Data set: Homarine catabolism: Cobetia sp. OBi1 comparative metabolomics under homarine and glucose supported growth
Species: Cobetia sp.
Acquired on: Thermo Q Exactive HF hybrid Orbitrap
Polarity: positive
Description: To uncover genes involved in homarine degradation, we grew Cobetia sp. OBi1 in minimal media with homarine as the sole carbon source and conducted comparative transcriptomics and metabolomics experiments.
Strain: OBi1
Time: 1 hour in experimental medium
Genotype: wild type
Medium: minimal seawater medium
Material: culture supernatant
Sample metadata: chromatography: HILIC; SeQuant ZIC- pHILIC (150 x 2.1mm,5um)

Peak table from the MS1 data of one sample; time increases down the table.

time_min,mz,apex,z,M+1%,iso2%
14.15,453.864,2.1e4,-,-,-
14.19,322.947,4.7e4,-,-,-
14.19,446.930,4.7e4,-,-,-
14.19,451.885,3.9e4,-,-,-
14.19,338.924,3.6e4,-,-,-
14.19,444.950,2.4e4,-,-,-
14.19,372.962,1.9e4,-,-,-
14.20,240.957,4.9e4,-,-,-
14.20,348.962,3.1e4,-,-,-
14.20,449.905,2.6e4,-,-,-
14.20,270.148,2.3e4,-,-,-
14.20,297.897,2.3e4,-,-,-
14.20,239.923,2.1e4,-,-,-
14.22,130.159,1.7e5,-,-,-
14.22,224.979,8.7e4,-,-,-
14.22,164.921,6.6e4,-,-,-
14.22,284.164,3.2e4,-,-,-
14.22,281.983,1.9e4,-,-,-
14.23,72.082,1.5e5,-,-,-
14.23,70.066,1.0e5,-,-,-
14.23,358.873,2.2e4,-,-,-
14.25,124.087,2.1e5,-,-,-
14.25,74.061,8.7e4,-,-,-
14.25,223.945,3.3e4,-,-,-
14.25,353.917,2.2e4,-,-,-
14.30,109.102,1.9e4,-,-,-
14.34,302.102,2.4e4,-,-,-
14.36,234.077,2.7e4,-,-,-
14.36,334.961,1.9e4,-,-,-
14.38,62.983,6.6e4,-,-,-
14.41,313.997,2.9e4,-,-,-
14.44,119.040,1.1e5,-,-,-
14.44,311.945,3.1e4,-,-,-
14.45,128.954,1.5e5,-,-,-
14.45,118.087,1.3e5,-,-,-
14.45,180.109,2.0e4,-,-,-
14.50,124.087,2.1e5,-,-,-
14.50,105.043,5.8e4,-,-,-
14.57,94.046,1.3e5,-,-,-
14.60,373.946,2.6e4,-,-,-
14.65,84.064,1.7e5,-,-,-
14.65,452.881,2.7e4,-,-,-
14.71,352.972,1.8e4,-,-,-
14.77,61.040,1.9e5,-,-,-
14.79,124.087,1.7e5,-,-,-
14.80,124.041,1.5e5,-,-,-
14.84,70.066,1.5e5,-,-,-
14.84,122.007,1.0e5,-,-,-
14.84,106.066,2.5e4,-,-,-
14.85,112.062,2.0e5,-,-,-
14.85,100.076,1.9e5,1,6,-
14.85,95.061,1.5e5,-,-,-
14.85,96.056,7.8e4,-,-,-
14.85,120.056,5.8e4,-,-,-
14.85,107.061,3.6e4,-,-,-
14.85,85.052,3.5e4,-,-,-
14.85,144.081,2.3e4,-,-,-
14.87,124.087,2.1e5,-,-,-
14.87,125.038,1.8e5,-,-,-
14.87,114.092,1.7e5,-,-,-
14.88,129.103,2.5e4,-,-,-
14.88,84.081,2.3e4,-,-,-
14.88,70.041,1.9e4,-,-,-
14.90,61.040,1.9e5,-,-,-
14.90,124.042,1.5e5,-,-,-
14.90,109.102,2.0e4,-,-,-
14.91,73.077,1.2e5,-,-,-
14.91,110.072,7.5e4,-,-,-
14.91,137.071,2.0e4,-,-,-
14.91,140.144,1.8e4,-,-,-
14.93,134.097,2.1e4,-,-,-
14.95,86.061,1.0e5,-,-,-
14.96,124.087,2.0e5,-,-,-
14.96,335.945,2.8e4,-,-,-
14.98,114.092,1.7e5,-,-,-
14.98,128.954,1.5e5,-,-,-
14.99,216.096,2.5e4,-,-,-
14.99,400.887,2.3e4,-,-,-
14.99,536.166,1.8e4,-,-,-
15.02,61.068,2.1e4,-,-,-
15.02,75.094,2.1e4,-,-,-
15.02,97.051,1.9e4,-,-,-
15.04,124.076,1.8e4,-,-,-
15.07,74.061,9.7e4,-,-,-
15.09,101.071,1.2e5,-,-,-
15.09,117.103,2.3e4,-,-,-
15.09,77.039,1.9e4,-,-,-
15.10,130.159,1.6e5,-,-,-
15.10,84.064,1.6e5,-,-,-
15.12,124.042,1.6e5,-,-,-
15.15,113.108,1.4e5,-,-,-
15.15,224.100,1.9e4,-,-,-
15.18,71.061,1.0e5,-,-,-
15.21,124.087,1.9e5,-,-,-
15.21,74.061,9.4e4,-,-,-
15.21,104.108,3.5e4,-,-,-
15.21,141.074,2.1e4,-,-,-
15.23,130.159,1.5e5,-,-,-
15.23,100.113,1.1e5,-,-,-
15.24,113.108,1.2e5,-,-,-
15.29,370.983,4.4e4,-,-,-
15.29,158.165,2.1e4,-,-,-
15.29,211.170,1.9e4,-,-,-
15.29,360.181,1.8e4,-,-,-
15.29,230.917,1.8e4,-,-,-
15.31,353.936,2.0e4,-,-,-
15.34,128.954,1.7e5,-,-,-
15.34,119.040,1.6e5,-,-,-
15.36,323.057,2.0e4,-,-,-
15.37,130.159,1.6e5,1,12,-
15.39,124.042,1.5e5,-,-,-
15.40,71.061,1.3e5,-,-,-
15.43,114.092,1.7e5,-,-,-
15.43,119.040,1.7e5,-,-,-
15.43,137.984,8.2e4,-,-,-
15.53,84.064,1.4e5,-,-,-
15.61,94.046,1.3e5,-,-,-
15.62,84.064,1.6e5,-,-,-
15.64,140.021,6.1e4,-,-,-
15.70,76.076,3.6e4,-,-,-
15.80,124.087,1.9e5,-,-,-
15.83,75.101,1.3e5,-,-,-
15.86,84.064,1.5e5,-,-,-
15.89,128.954,1.5e5,-,-,-
15.94,124.041,1.7e5,1,8,-
15.97,251.979,2.7e4,-,-,-
15.99,84.064,1.4e5,-,-,-
16.00,216.980,2.7e4,-,-,-
16.02,114.092,1.7e5,-,-,-
16.04,280.984,7.1e4,-,-,-
16.04,256.984,6.3e4,-,-,-
16.04,261.076,1.9e4,-,-,-
16.04,161.999,1.8e4,-,-,-
16.05,115.965,1.8e4,-,-,-
16.07,128.954,1.8e5,-,-,-
16.07,275.979,1.9e4,-,-,-
16.10,281.971,1.9e4,-,-,-
16.11,73.077,1.1e5,-,-,-
16.11,141.139,1.9e4,-,-,-
16.13,124.042,1.7e5,-,-,-
16.14,72.045,1.9e4,-,-,-
16.19,103.051,1.9e4,-,-,-
16.19,230.248,1.9e4,-,-,-
16.21,84.064,1.7e5,-,-,-
16.21,75.101,1.2e5,-,-,-
16.21,148.087,1.9e4,-,-,-
16.22,114.559,2.8e4,-,-,-
16.26,128.954,1.7e5,-,-,-
16.26,140.986,2.0e4,-,-,-
16.29,84.064,1.4e5,-,-,-
16.32,95.061,1.7e5,-,-,-
16.32,101.116,6.2e4,-,-,-
16.32,126.078,2.8e4,-,-,-
16.32,86.097,2.3e4,-,-,-
16.32,536.166,2.1e4,-,-,-
16.32,199.054,2.0e4,-,-,-
16.32,156.139,1.9e4,-,-,-
16.33,100.076,1.9e5,-,-,-
16.33,112.062,1.8e5,-,-,-
16.33,75.101,1.4e5,-,-,-
16.33,111.056,8.1e4,-,-,-
16.33,96.056,6.3e4,-,-,-
16.33,120.056,4.2e4,-,-,-
16.33,83.086,3.6e4,-,-,-
16.33,85.052,3.3e4,-,-,-
16.33,159.023,2.0e4,-,-,-
16.33,134.097,2.0e4,-,-,-
16.33,113.046,1.9e4,-,-,-
16.33,151.097,1.9e4,-,-,-
16.35,70.066,1.5e5,-,-,-
16.35,107.061,3.4e4,-,-,-
16.35,97.051,2.8e4,-,-,-
16.35,286.249,2.8e4,-,-,-
16.35,375.117,2.3e4,-,-,-
16.35,70.041,2.1e4,-,-,-
16.35,323.057,1.9e4,-,-,-
16.36,118.087,1.6e5,-,-,-
16.36,74.061,1.1e5,-,-,-
16.36,336.326,2.2e4,-,-,-
16.38,114.092,2.0e5,-,-,-
16.38,144.081,2.6e4,-,-,-
16.38,148.112,2.3e4,-,-,-
16.38,134.072,2.0e4,-,-,-
16.38,126.103,1.9e4,-,-,-
16.38,158.165,1.9e4,-,-,-
16.40,124.087,2.0e5,-,-,-
16.40,130.159,1.6e5,-,-,-
16.40,180.109,2.1e4,-,-,-
16.40,227.365,1.9e4,-,-,-
16.41,108.056,1.9e4,-,-,-
16.41,136.076,1.9e4,-,-,-
16.43,73.077,1.4e5,-,-,-
16.43,346.982,3.5e4,-,-,-
16.44,143.082,2.0e4,-,-,-
16.46,113.108,1.4e5,-,-,-
16.46,117.114,3.2e4,-,-,-
16.46,211.170,1.8e4,-,-,-
16.46,187.127,1.8e4,-,-,-
16.47,122.082,9.4e4,-,-,-
16.47,84.081,2.0e4,-,-,-
